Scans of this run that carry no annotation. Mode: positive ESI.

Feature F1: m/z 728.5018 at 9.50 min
{(339.2616,9999) (337.2467,7250) (184.0591,2422) (340.2657,1827) (341.2654,1671) (587.4921,1289) (390.2443,1274) (121.0880,1240) (292.2778,1169) (265.2365,1112) (392.2580,1034) (123.1096,850) (591.4959,850) (107.0768,843) (307.2738,814) (338.2532,814) (587.5356,793) (247.2200,729)}

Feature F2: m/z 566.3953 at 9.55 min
{(425.3822,9999) (426.3873,2859) (184.0643,1362) (155.0046,1312) (478.3128,1062) (394.3892,986) (427.3859,878) (395.3919,778) (259.9954,669) (269.9642,669) (334.3420,635) (252.0505,627) (319.2742,627) (369.3675,610) (137.1266,602) (240.0594,577) (225.0891,552) (533.2959,552)}

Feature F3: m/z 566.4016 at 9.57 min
{(425.3877,9999) (426.3897,3010) (394.3945,1245) (155.0067,853) (184.0675,848) (427.3980,695) (505.3568,501) (395.4056,466)}

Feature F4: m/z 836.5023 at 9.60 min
{(184.0643,9999) (653.4438,3054) (777.4327,1971) (654.4496,1537) (836.5007,1075) (185.0648,955) (778.4344,939) (779.4399,854) (834.5410,621) (655.4536,568) (146.9720,544) (579.5088,491)}

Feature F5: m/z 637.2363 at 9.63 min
{(581.1802,9999) (637.2368,4502) (393.0437,4174) (525.1217,3816) (336.9871,3257) (582.1831,3239) (526.1225,1140) (147.0993,840) (394.0470,771) (583.1842,731) (469.0667,652) (337.9916,518) (239.0218,427) (527.1301,404)}

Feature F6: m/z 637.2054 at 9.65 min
{(581.1510,9999) (525.0967,3921) (393.0241,3610) (637.2038,3501) (336.9704,3276) (582.1536,2915) (526.0991,879) (147.0923,826) (469.0428,774) (583.1545,558) (394.0254,540) (239.0089,501)}

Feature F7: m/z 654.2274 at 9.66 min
{(581.1492,9999) (637.2037,6176) (582.1522,3432) (525.0944,2981) (638.2062,2942) (393.0231,2181) (336.9710,1246) (526.0989,768) (147.0916,535) (583.1532,528) (469.0403,490)}

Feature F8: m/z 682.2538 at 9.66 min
{(582.1514,9999) (638.2053,6850) (581.1474,4631) (583.1562,3696) (637.2023,2387) (526.0989,2344) (393.0225,2180) (639.2097,2059) (336.9675,1584) (525.0969,1333) (337.9719,1070) (395.0310,912) (394.0248,865) (584.1594,720) (527.0999,580) (147.0942,512) (184.0435,512) (640.2139,499)}

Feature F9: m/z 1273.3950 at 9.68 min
{(637.1993,9999) (638.2026,4052) (581.1459,3989) (582.1484,1401) (639.2039,769)}

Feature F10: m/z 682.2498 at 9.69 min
{(582.1493,9999) (638.2025,6064) (581.1462,4770) (583.1522,4545) (639.2062,3132) (526.0939,2739) (393.0186,2429) (637.1980,2152) (336.9659,2036) (394.0256,2020) (525.0911,1659) (584.1578,1068) (527.0971,1004) (337.9752,984) (469.0401,795) (295.0565,767) (239.0083,731) (148.0951,655)}

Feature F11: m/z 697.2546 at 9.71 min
{(659.2078,9999) (660.2089,2324) (581.1727,2209) (637.2286,1164) (638.2301,790) (582.1753,660) (525.1168,566) (336.9783,453)}

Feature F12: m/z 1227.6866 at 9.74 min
{(204.0740,9999) (520.4778,9110) (264.2524,4448) (521.4810,3254) (265.2542,1891) (502.4677,1703) (538.4877,1503) (186.0642,1390) (682.5185,1357) (282.2605,1272) (366.1167,1249) (522.4810,1232) (126.0463,1173) (184.0622,1081) (205.0766,1051) (1007.6105,985) (503.4668,936) (844.5628,879)}

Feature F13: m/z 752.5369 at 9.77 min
{(184.0674,9999) (361.2619,7846) (392.2788,3711) (362.2670,2180) (577.5010,1865) (203.1721,1744) (294.3071,1213) (578.5098,1169) (613.5342,1131) (185.0716,1056) (389.2903,1049) (269.2210,1005) (97.0605,992) (307.2892,961) (308.2934,885) (265.2427,796) (611.5280,796) (129.0519,790)}

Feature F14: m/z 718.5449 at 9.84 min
{(184.0683,9999) (577.5049,1761) (578.5057,1222) (185.0725,600)}

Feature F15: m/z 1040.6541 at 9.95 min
{(536.4930,9999) (264.2632,6337) (518.4814,5419) (537.4967,4069) (282.2733,1940) (506.4816,1687) (519.4835,1424) (252.2631,1346) (520.4870,1273) (265.2667,1031) (1022.6458,904) (860.5879,821) (253.2715,787) (272.2536,768) (283.2747,729) (507.4810,603) (247.2347,491) (184.0682,486)}

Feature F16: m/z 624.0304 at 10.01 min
{(622.0275,9999) (540.0039,1477) (477.9863,654) (558.0137,564) (475.9932,467)}

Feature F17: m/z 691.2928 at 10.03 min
{(691.2947,9999) (184.0688,1168) (163.0286,648) (204.0782,614) (415.1778,521) (518.4184,521) (177.1254,501) (213.1198,487) (96.0414,474) (179.1044,474) (221.2013,474) (238.9851,454) (478.6503,434) (688.4481,434) (247.1038,420) (154.0048,414) (233.1516,414) (109.0984,407)}

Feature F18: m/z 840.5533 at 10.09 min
{(184.0683,9999) (781.4774,1531) (657.4877,1355) (840.5514,1186) (658.4948,1158) (185.0739,1138) (655.5511,1110) (579.5185,999) (656.5546,729) (653.5359,615) (782.4812,526) (654.4668,461) (610.3521,455) (838.5332,430)}

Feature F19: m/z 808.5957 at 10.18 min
{(146.9831,9999) (808.5958,6332) (625.5260,5356) (184.0759,4545) (749.5206,4438) (603.5428,2411) (626.5280,2231) (750.5237,1954) (604.5453,1154) (751.5247,687) (627.5310,477) (465.2440,459)}

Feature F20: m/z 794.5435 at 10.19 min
{(611.4744,9999) (184.0758,9037) (735.4686,6303) (612.4771,3354) (794.5424,2619) (736.4708,2248) (613.4822,1113) (146.9831,888) (737.4772,847) (185.0788,760)}

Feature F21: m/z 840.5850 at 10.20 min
{(184.0753,9999) (657.5148,5678) (840.5842,4821) (781.5095,4055) (658.5201,2590) (782.5149,2256) (655.5026,1108) (838.5675,870) (146.9827,701) (659.4733,695) (783.5157,687) (779.4897,625) (656.5029,623) (185.0784,529)}

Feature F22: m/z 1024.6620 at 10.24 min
{(520.5001,9999) (264.2633,9735) (521.5021,3347) (265.2667,1921) (502.4875,1669) (282.2733,1438) (522.5051,974) (844.6027,799) (503.4926,776) (538.5123,737) (252.2648,715) (1006.6489,715) (490.4880,709) (1007.6475,623) (682.5535,401)}

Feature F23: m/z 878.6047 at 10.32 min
{(264.2640,9999) (536.4935,6420) (518.4821,5537) (184.0693,4907) (252.2612,2595) (265.2657,2462) (537.4965,1976) (519.4856,1883) (698.5414,1706) (506.4856,1533) (272.2520,1208) (282.2758,997) (520.4911,967) (507.4899,884) (247.2385,620) (266.2740,591) (211.1984,559) (699.5428,511)}

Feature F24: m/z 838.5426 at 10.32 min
{(184.0692,9999) (655.4773,3574) (779.4700,1826) (653.4608,1597) (655.5587,1404) (838.5396,1390) (656.4785,1289) (750.4542,1289) (579.5237,1121) (146.9789,1059) (657.4893,1046) (656.5541,961) (780.4715,941) (185.0734,928) (565.3730,898) (748.4369,898) (654.4661,817) (690.3646,813)}

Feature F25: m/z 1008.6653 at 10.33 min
{(264.2632,9999) (520.4985,9867) (521.5018,3037) (265.2666,2420) (282.2747,1590) (502.4884,1462) (252.2643,1108) (503.4957,800) (990.6570,699) (682.5469,512) (991.6558,455)}

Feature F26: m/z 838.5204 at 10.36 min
{(184.0647,9999) (655.4591,1632) (779.4503,1514) (579.5053,1255) (838.5222,1236) (656.4661,1157) (655.5352,1053) (146.9749,962) (580.5118,856) (657.4680,816) (748.4155,764) (691.3608,746) (750.4315,743) (780.4496,652) (567.3793,576) (777.4295,569) (689.3467,551) (749.4299,511)}

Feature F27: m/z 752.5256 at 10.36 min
{(184.0655,9999) (361.2573,5981) (577.4941,2444) (362.2597,2090) (203.1709,1861) (294.3025,1786) (185.0671,1616) (392.2732,1545) (330.2639,1535) (578.4952,1476) (613.5284,1083) (611.5143,1001) (307.2802,985) (147.1095,860) (614.5280,828) (107.0783,795) (204.1752,762) (312.3069,740)}

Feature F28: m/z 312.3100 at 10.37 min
{(312.3105,9999) (102.0828,1531) (310.2932,1053) (130.1173,823) (116.1023,814) (200.1895,708) (153.1227,689) (191.0269,669) (268.7539,660) (232.1309,641) (114.0871,593) (149.0124,593) (254.1282,593) (183.0244,565) (186.1680,565) (242.2354,565) (300.7614,565) (142.1159,555)}

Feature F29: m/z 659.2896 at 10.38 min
{(659.2911,9999) (264.2520,482) (184.0678,472) (165.1231,390) (269.1744,374) (473.7515,374) (264.0270,369) (371.6970,344) (122.0254,338) (361.1422,328) (546.0247,328) (139.0473,323) (246.0996,318) (385.2115,318) (656.2725,318) (313.2609,313) (545.6486,313) (344.2108,303)}

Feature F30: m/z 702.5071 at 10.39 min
{(184.0628,9999) (339.2732,3479) (313.2578,1756) (563.5099,1737) (364.2409,1050) (279.2511,887) (340.2739,713) (314.2624,559) (564.5057,540) (311.2404,521) (185.0680,472) (239.2256,464)}

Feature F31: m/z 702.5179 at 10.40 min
{(184.0661,9999) (339.2777,3645) (563.5212,1664) (313.2621,1168) (390.2706,995) (340.2803,949) (279.2563,846) (364.2481,838) (265.2462,677) (135.1116,648) (561.5084,640) (308.2912,627) (95.0814,561) (314.2670,512) (97.0956,495) (186.0693,479) (185.0694,475) (305.2715,471)}

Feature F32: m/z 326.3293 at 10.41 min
{(326.3308,9999) (256.2530,4108) (285.2688,1341) (215.8793,1175) (126.0499,1120) (149.1293,1106) (187.9790,1037) (181.1524,954) (201.1530,857) (228.8844,857) (238.8745,857) (309.1946,857) (204.8518,843) (135.1164,830) (233.8916,830) (217.8926,816) (158.1522,802) (309.0863,802)}

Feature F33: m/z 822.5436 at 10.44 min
{(184.0694,9999) (637.4656,1710) (820.5245,1269) (761.4532,1216) (638.4724,938) (185.0717,745) (762.4627,704) (639.4869,693) (204.0844,589) (763.4709,515) (822.5468,505) (186.0731,436) (146.9781,431)}

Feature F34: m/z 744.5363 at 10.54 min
{(184.0682,9999) (603.5193,5654) (604.5206,2386) (605.5293,962) (339.2775,804) (265.2471,785) (306.2701,586) (308.2860,524) (185.0682,500) (601.5109,446) (341.2939,435) (155.0120,427) (135.1114,411)}

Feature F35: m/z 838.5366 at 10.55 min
{(184.0679,9999) (655.4736,2541) (779.4638,1792) (655.5479,1783) (656.4785,1440) (838.5383,1377) (579.5192,1138) (780.4649,1000) (185.0722,788) (580.5265,693) (124.9951,627) (657.4817,588) (656.5548,550) (653.5293,533) (146.9783,429)}

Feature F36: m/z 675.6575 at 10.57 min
{(338.3326,9999) (339.3349,3049) (321.3066,2766) (303.2954,1795) (135.1119,846) (322.3104,574) (240.2262,557) (163.1440,541) (128.1023,536) (156.1341,521) (149.1277,503) (198.1786,498) (121.0961,483) (109.0981,481) (111.1136,476) (95.0817,474) (254.2396,471) (304.2977,466)}

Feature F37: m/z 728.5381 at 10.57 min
{(337.2649,9999) (339.2792,6059) (184.0669,4001) (340.2859,2549) (338.2675,2220) (390.2704,1904) (294.3102,1499) (589.5423,1319) (307.2929,1068) (264.2369,1042) (391.2723,1023) (587.5198,991) (175.1423,920) (292.2906,856) (111.1125,824) (95.0823,792) (149.1247,772) (131.0814,766)}

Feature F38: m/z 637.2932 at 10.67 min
{(637.2958,9999) (184.0694,4907) (449.1383,3051) (450.1467,1146) (271.2012,1021) (264.2633,984) (253.1395,959) (140.0640,947) (320.9916,834) (119.0830,822) (241.1930,797) (137.0550,784) (162.1308,784) (109.0976,772) (143.0320,772) (311.1507,772) (212.1021,747) (380.9524,747)}

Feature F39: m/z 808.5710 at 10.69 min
{(184.0699,9999) (146.9789,4455) (808.5706,3508) (625.5049,2732) (749.4962,2224) (603.5255,1355) (626.5080,1247) (750.5013,1139) (604.5272,422) (465.2253,415)}

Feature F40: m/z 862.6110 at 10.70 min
{(264.2641,9999) (520.4995,6181) (184.0706,3064) (521.5051,2167) (282.2753,1846) (605.5383,1811) (265.2673,1539) (502.4890,958) (252.2640,917) (253.2682,828) (844.5940,753) (845.5990,727) (522.5100,720) (283.0144,716) (490.4933,682) (503.4943,641) (603.5200,626) (605.6651,485)}

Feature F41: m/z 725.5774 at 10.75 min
{(542.5050,9999) (666.5023,9218) (543.5082,4123) (725.5772,3579) (667.5042,3349) (146.9845,2602) (184.0774,2319) (339.2993,1084) (337.2839,987) (544.5142,954) (502.5121,742) (668.5053,695) (185.0806,532)}

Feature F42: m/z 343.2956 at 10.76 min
{(184.0772,9999) (264.2762,7455) (125.0032,1969) (265.2790,1705) (256.2702,610) (104.1098,466) (266.2864,404)}

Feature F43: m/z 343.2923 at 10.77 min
{(184.0761,9999) (264.2722,8319) (125.0007,3972) (265.2731,1666) (185.0797,1074) (98.9841,593) (256.2768,542) (166.0666,523) (263.2542,425)}

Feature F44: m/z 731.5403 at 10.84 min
{(184.0743,9999) (339.2916,1677) (521.2681,1169) (337.2779,1135) (185.0777,701) (338.2796,689) (340.2932,568) (125.0012,489) (520.5080,480) (264.2673,468) (522.2729,423)}

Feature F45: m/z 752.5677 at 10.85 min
{(184.0756,9999) (361.2796,2127) (392.2990,1427) (362.2799,854) (294.3152,746) (185.0805,740) (119.0863,712) (363.2948,712) (613.5637,635) (611.5458,601) (578.5272,598) (125.0009,572) (147.1196,558) (389.3146,530) (203.1830,518) (269.2307,518) (129.0559,504) (146.9839,498)}

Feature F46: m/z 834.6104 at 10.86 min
{(184.0757,9999) (146.9835,3857) (651.5381,3347) (834.6181,2385) (775.5404,1908) (652.5527,1758) (629.5571,1399) (185.0773,1059) (772.5176,941) (774.5699,876) (773.5125,771) (155.0149,726) (575.5028,686) (138.0564,673) (649.5256,666) (776.5420,614) (506.3688,595) (630.5521,582)}

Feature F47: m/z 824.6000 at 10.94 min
{(184.0782,9999) (765.5221,1141) (824.6003,1139) (305.9889,1083) (639.5167,937) (641.5316,918) (763.5013,706) (146.9854,574) (185.0781,574) (642.5272,559) (766.5321,541) (186.0815,533) (806.5907,450)}

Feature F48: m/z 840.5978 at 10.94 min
{(184.0776,9999) (655.5833,4553) (579.5482,1629) (656.5842,1208) (185.0814,1141) (653.5685,1064) (752.5026,630) (354.3098,596) (125.0026,569) (657.5931,549) (655.5126,532) (267.2736,475) (580.5542,461) (265.2670,458) (577.5434,451) (654.5763,444) (779.5029,431) (838.6000,424)}

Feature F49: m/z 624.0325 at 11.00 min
{(622.0305,9999) (540.0059,1564) (477.9890,627) (558.0174,551) (393.9704,481)}

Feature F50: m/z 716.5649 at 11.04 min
{(264.2682,9999) (184.0725,4372) (518.4910,2458) (265.2709,2217) (252.2678,1948) (536.5021,1592) (282.2780,1435) (519.4934,1027) (506.4924,942) (537.5043,845) (272.2577,842) (520.5040,710) (698.5526,612) (253.2716,526) (577.5181,486) (339.2872,449)}

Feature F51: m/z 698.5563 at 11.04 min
{(184.0727,9999) (264.2673,2301) (339.2845,1658) (265.2700,1041) (622.0441,1009) (121.1013,925) (252.2710,874) (364.2606,688) (272.2555,643) (518.4916,597) (184.1086,475) (354.1862,475) (313.3221,456) (622.1132,456) (124.9940,443) (180.8028,431) (264.3276,431) (325.9772,424)}

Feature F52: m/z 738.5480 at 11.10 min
{(738.5485,9999) (184.0730,4553) (185.0761,897) (601.5198,467) (683.5008,459) (146.9804,332) (736.5748,308) (597.4886,290) (484.3176,268) (735.5148,268) (415.2143,233) (308.2847,208) (600.5030,204) (735.5608,204) (681.4936,202) (105.9662,197) (577.4977,193) (395.3166,188)}

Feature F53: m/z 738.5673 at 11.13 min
{(738.5671,9999) (184.0769,6225) (185.0812,729) (599.5135,641) (735.5875,432) (146.9861,417) (601.5332,412) (683.5198,412) (484.3388,351) (375.2614,334) (113.1359,322) (264.2764,273) (735.5417,271) (123.1191,256) (203.1832,256) (119.0860,251)}

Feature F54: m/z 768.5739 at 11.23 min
{(184.0706,9999) (709.5058,2646) (146.9797,2420) (768.5795,2356) (710.5120,2337) (627.5270,1947) (164.0044,1573) (563.5357,1543) (629.5406,1538) (628.5297,1221) (707.4873,1164) (564.5320,930) (766.5630,895) (109.0984,869) (120.9639,821) (625.5131,782) (279.2621,730) (147.1150,704)}

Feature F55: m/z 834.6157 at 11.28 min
{(184.0767,9999) (146.9834,2020) (651.5415,1643) (834.6172,1155) (775.5389,832) (185.0804,655) (776.5437,567) (652.5442,439)}

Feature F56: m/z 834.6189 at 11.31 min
{(184.0779,9999) (834.6198,1664) (146.9846,1575) (651.5502,1003) (775.5420,859) (185.0810,693) (776.5456,625) (652.5551,452) (222.0950,437)}

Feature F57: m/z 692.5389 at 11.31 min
{(184.0782,9999) (282.2859,3672) (283.2899,1810) (313.2834,1241) (185.0780,1084) (186.0835,553) (692.5469,477)}

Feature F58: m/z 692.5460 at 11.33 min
{(184.0795,9999) (282.2884,3427) (283.2906,1144) (313.2852,806) (185.0822,795) (692.5472,537) (125.0034,503)}

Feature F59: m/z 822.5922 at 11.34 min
{(184.0797,9999) (639.5197,1516) (763.5146,1411) (640.5231,920) (185.0829,873) (764.5211,801) (822.5940,785) (739.5753,781) (246.0995,491)}

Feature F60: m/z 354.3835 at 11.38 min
{(354.3858,9999) (284.3050,5395) (184.0794,4370) (264.2782,994) (102.0955,961) (125.0013,872) (285.3087,872) (185.0784,848) (158.1620,582) (173.1093,582) (160.1331,573) (190.8757,573) (311.2081,573) (310.8365,557) (98.9926,541) (187.0284,525) (121.1065,517) (189.0127,509)}

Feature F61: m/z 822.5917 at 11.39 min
{(184.0791,9999) (639.5161,1155) (763.5083,1146) (822.5933,757) (764.5155,685) (204.0936,673) (146.9859,621) (682.6028,530) (640.5209,480) (246.0966,413)}

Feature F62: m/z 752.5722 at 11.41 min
{(184.0779,9999) (361.2841,2973) (146.9855,1886) (185.0811,1232) (392.3033,1147) (363.3000,942) (570.4742,838) (186.0840,798) (569.4742,726) (362.2835,710) (693.4685,691) (607.5805,689) (364.3010,660) (105.0721,598) (609.5052,598) (548.4913,580) (608.5740,569) (307.3126,564)}

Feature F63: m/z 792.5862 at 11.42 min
{(605.5665,9999) (184.0778,8339) (606.5700,4814) (185.0825,883) (352.2950,720) (186.0816,709) (264.2743,641) (339.2989,604) (518.5080,599) (607.5755,554) (146.9854,545) (265.2597,537) (341.3142,537) (267.2760,506) (121.1050,490) (655.5773,453) (604.5581,449) (603.5492,437)}

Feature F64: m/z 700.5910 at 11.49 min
{(264.2761,9999) (184.0780,2846) (265.2782,2298) (282.2866,1445) (520.5216,1361) (252.2756,1087) (521.5243,643) (682.5778,589)}

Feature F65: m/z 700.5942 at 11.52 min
{(264.2771,9999) (184.0784,4035) (265.2796,2209) (282.2871,1206) (520.5244,1191) (252.2751,840) (339.2991,782) (502.5126,754) (682.5829,598) (490.5052,512) (256.2701,485) (521.5276,445)}

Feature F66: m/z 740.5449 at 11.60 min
{(599.5205,9999) (184.0785,5478) (600.5226,4587) (601.5360,3078) (603.5511,1888) (740.5444,1187) (146.9859,1092) (263.2427,1037) (597.5090,778) (313.2823,774) (602.5421,771) (306.2867,742) (95.0882,665) (135.1188,621) (683.5241,599) (245.2367,592) (161.1364,533) (265.2604,522)}

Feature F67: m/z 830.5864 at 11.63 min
{(184.0779,9999) (645.5035,3239) (146.9854,2710) (828.5746,2104) (769.4991,2026) (646.5070,1363) (770.5060,901) (185.0806,640) (647.5088,585) (623.5217,577) (830.5907,577) (489.3657,419)}

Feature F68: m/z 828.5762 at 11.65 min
{(184.0780,9999) (645.5033,6005) (146.9852,4492) (828.5761,4089) (769.4993,3112) (646.5079,2788) (770.5019,1588) (623.5180,1194) (647.5077,1070) (624.5206,625) (337.2812,551) (771.5010,497) (185.0803,435)}

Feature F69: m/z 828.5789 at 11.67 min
{(645.5051,9999) (184.0787,9340) (828.5778,8881) (146.9863,8632) (769.5009,7524) (646.5098,5395) (770.5046,3562) (623.5207,1667) (337.2837,1454) (647.5125,1317) (489.2537,1083) (771.5027,756) (304.1022,674) (164.9952,671) (185.0818,624) (624.5276,579) (203.1861,565) (465.2547,422)}

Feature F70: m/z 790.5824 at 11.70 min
{(184.0789,9999) (605.5699,5351) (606.5731,2390) (185.0820,1160) (607.4877,773) (265.2618,608) (607.5750,579) (787.6334,523) (341.3146,493) (146.9865,475) (731.4871,460) (352.2969,455) (603.5522,449) (267.2789,401)}

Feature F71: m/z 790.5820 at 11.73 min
{(184.0791,9999) (605.5701,5502) (606.5732,2223) (185.0816,1193) (607.4893,759) (146.9856,612) (607.5749,518) (265.2624,504) (787.6273,446) (186.0825,414) (603.5587,406)}

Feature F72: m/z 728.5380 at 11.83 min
{(184.0773,9999) (146.9848,2099) (728.5400,1034) (669.4615,830) (545.4675,797) (523.4831,740)}

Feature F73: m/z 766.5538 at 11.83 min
{(184.0772,9999) (623.5190,6210) (624.5212,2553) (146.9846,2092) (766.5525,1564) (583.4822,1328) (185.0786,1212) (709.5309,1176) (707.4813,1038) (625.5266,950) (164.0103,848) (627.5469,719) (708.4813,614) (561.5002,586) (710.5346,548) (563.5511,489) (125.0014,425) (584.4869,421)}

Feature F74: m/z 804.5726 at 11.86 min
{(184.0778,9999) (146.9844,1499) (804.5723,1306) (621.5001,1269) (745.4969,911) (746.4974,569) (185.0811,521) (622.5029,507)}

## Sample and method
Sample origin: Homo sapiens
MS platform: maXis
Study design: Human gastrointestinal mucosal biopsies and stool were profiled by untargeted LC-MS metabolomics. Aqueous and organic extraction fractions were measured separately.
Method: organic extract, maXis
Material: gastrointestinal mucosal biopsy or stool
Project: Human dataset
Tags: Human, Gastrointestinal tract
